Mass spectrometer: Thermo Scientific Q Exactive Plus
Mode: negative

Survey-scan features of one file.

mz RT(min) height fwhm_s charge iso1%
499.2010 12.25 1.6e5 2 - -
869.5368 12.25 1.1e5 5 - -
448.3071 12.26 7.4e5 3 1 29
553.2109 12.26 6.0e5 6 1 33
492.2589 12.26 4.5e5 7 - -
637.1564 12.28 8.4e5 4 1 43
146.9659 12.28 7.1e5 2 - -
465.3045 12.28 5.9e5 33 1 34
543.2556 12.28 1.5e5 4 - -
285.2073 12.29 1.0e6 3 - -
371.0774 12.29 9.2e5 3 - -
360.2758 12.29 6.8e5 3 - -
793.4610 12.29 4.9e5 2 1 40
1037.5733 12.29 4.5e5 2 1 58
1083.5600 12.29 3.7e5 2 - -
499.3100 12.29 3.4e5 4 1 39
514.2779 12.29 2.1e5 8 - -
382.2062 12.29 1.7e5 2 - -
257.1760 12.30 3.2e5 5 1 16
431.1712 12.30 1.9e5 2 - -
529.2845 12.32 6.9e5 3 1 29
821.5792 12.32 4.3e5 2 - -
132.8679 12.32 4.2e5 24 - -
843.6851 12.32 4.1e5 2 - -
427.2624 12.32 3.1e5 2 - -
134.8652 12.32 2.4e5 24 - -
860.6841 12.32 1.6e5 3 - -
404.2478 12.32 1.5e5 4 - -
593.3258 12.32 1.2e5 4 - -
136.8631 12.32 1.2e5 13 - -
476.3018 12.33 8.2e5 3 1 38
537.2162 12.33 6.5e5 3 1 33
537.3258 12.33 6.3e5 5 1 29
727.1881 12.33 4.4e5 3 - -
514.3391 12.33 2.4e5 4 - -
353.0832 12.33 2.4e5 3 - -
536.3589 12.33 2.1e5 3 1 30
557.3153 12.33 2.0e5 11 1 29
219.1062 12.33 1.6e5 2 - -
199.1342 12.33 1.3e5 2 - -
509.3120 12.33 1.3e5 19 - -
417.2650 12.33 1.2e5 2 - -
376.2342 12.33 1.2e5 5 - -
109.3240 12.33 1.1e5 3 - -
553.3589 12.33 1.1e5 5 - -
381.2264 12.33 1.0e5 4 - -
389.2004 12.33 1.0e5 3 - -
146.9660 12.34 1.3e6 13 - -
914.5291 12.34 1.6e5 3 1 50
280.1246 12.34 1.4e5 42 - -
851.5286 12.36 3.6e5 4 1 54
571.0858 12.36 3.0e5 3 1 29
327.2179 12.36 2.8e5 4 - -
936.5504 12.36 2.2e5 4 1 49
593.3593 12.36 2.1e5 3 - -
99.7233 12.36 2.0e5 3 - -
551.3050 12.36 1.3e5 7 1 34
965.5102 12.36 1.3e5 4 1 50
635.3088 12.36 1.3e5 3 - -
649.0286 12.36 1.1e5 3 - -
99.8348 12.36 1.0e5 3 - -
569.1130 12.36 1.1e5 4 - -
189.8582 12.37 2.6e5 11 - -
583.2923 12.37 1.9e5 4 1 26
379.0762 12.39 4.9e5 4 1 11
661.1173 12.39 3.9e5 3 1 42
378.1926 12.39 2.1e5 3 - -
693.0546 12.39 1.9e5 3 - -
523.3277 12.39 1.9e5 4 - -
121.0295 12.39 1.3e5 58 - -
656.1255 12.39 1.2e5 3 - -
442.0716 12.39 1.1e5 3 - -
377.2099 12.40 1.2e6 4 1 20
921.5387 12.40 5.1e5 4 1 48
447.0836 12.40 4.3e5 3 - -
637.1560 12.40 3.1e5 3 1 38
681.1828 12.40 1.4e5 2 - -
464.0925 12.40 1.3e5 3 - -
676.3351 12.40 1.1e5 4 1 33
654.3146 12.40 1.0e5 4 - -
335.2229 12.42 1.1e6 3 1 22
554.3484 12.42 2.7e5 2 1 54
538.3207 12.42 2.2e5 3 1 40
540.3368 12.42 1.8e5 3 1 34
613.3005 12.42 1.8e5 4 1 40
257.1761 12.42 1.8e5 4 - -
725.2087 12.42 1.1e5 3 - -
465.3219 12.42 1.0e5 6 1 32
443.0886 12.43 9.7e5 4 1 16
727.1878 12.43 5.3e5 4 1 44
506.0843 12.43 3.8e5 3 - -
555.3307 12.43 3.4e5 4 1 33
1035.4120 12.43 2.1e5 2 1 50
528.1052 12.43 1.7e5 3 - -
1079.4191 12.43 1.7e5 2 1 56
722.1727 12.43 1.7e5 3 - -
700.1522 12.43 1.5e5 2 - -
1123.4458 12.43 1.5e5 3 1 51
572.3593 12.43 1.4e5 3 1 41
1167.4732 12.43 1.1e5 3 1 61
520.3645 12.44 4.6e5 3 1 32
771.2364 12.44 4.0e5 3 1 46
815.2641 12.44 3.6e5 3 1 46
859.3164 12.44 3.6e5 3 1 42
903.3452 12.44 3.1e5 3 1 44
947.3559 12.44 2.8e5 3 1 57
991.3839 12.44 2.2e5 3 1 57
523.3092 12.44 1.9e5 6 1 36
651.1357 12.44 1.4e5 4 - -
531.3332 12.44 1.4e5 3 1 36
631.3426 12.44 1.3e5 3 - -
436.3280 12.44 1.1e5 3 - -
513.2894 12.45 8.1e5 4 1 30
402.2863 12.45 2.8e5 2 - -
191.1079 12.45 2.0e5 4 - -
213.1861 12.45 1.3e5 3 - -
279.1091 12.46 1.1e6 3 1 6
450.2897 12.46 2.5e5 3 - -
417.0955 12.48 9.4e5 3 1 14
891.5265 12.48 2.1e5 3 1 54
309.2074 12.48 1.7e5 10 1 19
215.1653 12.48 1.3e5 3 - -
311.2231 12.49 1.0e6 7 1 19
287.2230 12.49 1.6e5 3 1 17
317.1031 12.49 1.1e5 3 - -
481.3172 12.50 6.9e5 3 1 32
506.3489 12.50 2.1e5 3 1 28
431.2577 12.50 1.1e5 2 - -
239.1655 12.51 2.2e5 3 1 14
395.2440 12.51 2.2e5 3 - -
371.2917 12.51 1.2e5 3 - -
433.2596 12.51 1.1e5 2 - -
381.2261 12.51 2.9e5 3 1 23
551.3051 12.52 6.7e5 4 1 30
362.2915 12.52 5.5e5 3 1 22
327.0876 12.52 3.5e5 3 1 19
357.1380 12.52 2.7e5 4 1 22
535.3281 12.52 2.1e5 3 1 28
493.3175 12.52 1.2e5 26 1 33
1091.5503 12.53 5.2e5 3 1 60
435.2754 12.53 2.6e5 3 1 29
345.2108 12.53 1.3e5 3 - -
540.3369 12.54 4.7e5 3 1 38
480.2370 12.54 2.9e5 3 1 24
421.0907 12.54 1.2e5 3 - -
394.2365 12.54 1.2e5 2 - -
929.5296 12.56 5.0e5 4 1 55
479.2476 12.56 2.3e5 4 1 21
424.2471 12.56 2.1e5 2 1 19
465.3225 12.57 1.2e6 4 1 30
447.0838 12.57 2.3e5 5 1 14
885.4857 12.57 2.0e5 4 1 49
446.2374 12.58 2.6e5 4 1 27
391.2856 12.59 8.7e5 5 1 25
443.0889 12.59 7.0e5 5 1 16
459.2734 12.59 5.4e5 3 1 24
507.1017 12.59 5.2e5 4 1 17
425.1184 12.59 4.6e5 3 - -
407.3282 12.59 3.6e5 3 1 22
415.3181 12.59 3.4e5 3 1 19
721.3657 12.59 3.0e5 3 1 38
511.0963 12.59 2.8e5 4 - -
543.2581 12.59 2.5e5 4 1 25
506.0848 12.59 1.8e5 5 - -
537.2166 12.59 1.8e5 3 - -
570.0970 12.59 1.4e5 4 - -
528.1055 12.59 1.2e5 5 - -
476.3021 12.59 1.1e5 3 - -
512.2993 12.59 1.0e5 3 - -
550.1074 12.59 1.0e5 3 - -
455.2475 12.60 1.2e6 3 1 25
287.2231 12.60 9.7e5 3 1 17
537.3259 12.60 8.0e5 4 1 33
385.0931 12.60 6.8e5 2 1 25
513.2893 12.60 4.7e5 4 1 28
467.3008 12.60 2.2e5 3 1 31
494.3601 12.60 1.7e5 3 - -
436.2477 12.60 1.2e5 2 - -
693.4219 12.60 1.0e5 3 - -
389.2697 12.62 8.7e5 3 1 28
420.2507 12.62 7.7e5 4 1 22
343.1952 12.62 3.4e5 5 - -
468.2369 12.62 3.2e5 3 1 24
506.3489 12.62 2.5e5 3 - -
511.3279 12.62 2.5e5 5 1 32
535.2004 12.62 2.3e5 3 - -
459.2612 12.62 1.7e5 3 - -
374.2450 12.62 1.6e5 3 - -
463.3068 12.62 1.2e5 3 - -
343.2123 12.62 1.2e5 3 - -
485.3276 12.62 1.1e5 3 - -
479.3381 12.62 1.0e5 5 - -
339.0877 12.63 1.4e5 3 - -
481.1081 12.65 6.7e5 3 1 17
435.3341 12.65 4.8e5 3 1 31
474.2629 12.65 1.4e5 4 - -
425.1490 12.66 9.3e5 3 1 25
431.1840 12.66 9.0e5 3 1 24
464.1598 12.66 6.4e5 4 1 32
470.1949 12.66 4.1e5 2 1 27
